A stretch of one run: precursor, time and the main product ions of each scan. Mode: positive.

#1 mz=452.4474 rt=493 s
LARGE [>50%]: 452.4468
MEDIUM [10-50%]: 338.3767 / 396.4123
SMALL [<10%]: 116.0674 / 182.1171 / 378.3967 / 378.4165 / 424.4865

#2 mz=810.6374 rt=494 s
LARGE [>50%]: 630.6158
MEDIUM [10-50%]: 264.2675 / 618.6158 / 632.6306 / 648.6263
SMALL [<10%]: 252.2674 / 282.2778 / 366.3723 / 384.3822 / 792.6697 / 808.0878

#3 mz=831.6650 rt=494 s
LARGE [>50%]: 813.6860
MEDIUM [10-50%]: 633.6221 / 651.6329
SMALL [<10%]: 184.0728 / 264.2671 / 265.2702 / 266.2736 / 621.6262 / 631.6124 / 632.6227 / 649.6304 / 650.6292 / 669.6483 / 811.6793 / 812.6818

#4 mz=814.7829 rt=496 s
LARGE [>50%]: 424.4866 / 796.6906
MEDIUM [10-50%]: 184.0731 / 264.2703 / 616.6267 / 634.6354
SMALL [<10%]: 185.0763 / 265.2715 / 266.2773 / 615.6188 / 618.6341 / 629.5620 / 632.6368 / 633.6349 / 651.6412 / 652.6495 / 673.6146 / 794.6870 / 795.6855

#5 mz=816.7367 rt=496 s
LARGE [>50%]: 184.0732
MEDIUM [10-50%]: 185.0761 / 798.6899
SMALL [<10%]: 125.0004 / 636.6294 / 654.6367 / 814.0861

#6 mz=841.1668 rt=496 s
LARGE [>50%]: 841.1690
MEDIUM [10-50%]: 184.0733 / 822.6941 / 837.6908
SMALL [<10%]: 424.4875 / 448.3495 / 654.6125 / 654.6367 / 657.6057 / 657.6458 / 658.6413 / 660.6699 / 678.6855 / 760.1769 / 778.6052 / 778.6430 / 781.5806 / 781.6106 / 822.7325 / 837.6530 / 837.6773 / 838.0276

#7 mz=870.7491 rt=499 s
LARGE [>50%]: 794.6849
MEDIUM [10-50%]: 184.0730 / 264.2680 / 614.6205 / 632.6320 / 812.6941
SMALL [<10%]: 59.0635 / 650.6416 / 867.9458

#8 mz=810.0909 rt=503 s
LARGE [>50%]: 264.2707 / 630.6105 / 648.6247
MEDIUM [10-50%]: 184.0729 / 384.3826 / 392.2918 / 419.3554 / 614.6202 / 630.6554 / 632.6348 / 751.4935 / 792.6696 / 794.6788
SMALL [<10%]: 59.0608 / 301.1290 / 419.3687 / 612.6133 / 618.6334

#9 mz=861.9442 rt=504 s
LARGE [>50%]: 354.4078
MEDIUM [10-50%]: 676.6309 / 861.9453
SMALL [<10%]: 508.5412 / 646.6318 / 662.6081 / 664.6417 / 826.6954 / 844.6740 / 844.7076

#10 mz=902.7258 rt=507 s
LARGE [>50%]: 844.6769
MEDIUM [10-50%]: 717.6730 / 902.7224
SMALL [<10%]: 184.0731 / 652.6672

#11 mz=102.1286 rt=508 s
LARGE [>50%]: 102.1288
MEDIUM [10-50%]: 60.0475 / 60.0842
SMALL [<10%]: 57.0732 / 58.0693 / 61.0678 / 74.0973 / 84.0831

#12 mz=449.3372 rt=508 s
LARGE [>50%]: 449.3392
MEDIUM [10-50%]: 59.0634

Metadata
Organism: Mus musculus
Run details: treatment: control diet; time: 16 weeks of age; strain: C57BL/6; material: dorsal root ganglia
Dataset: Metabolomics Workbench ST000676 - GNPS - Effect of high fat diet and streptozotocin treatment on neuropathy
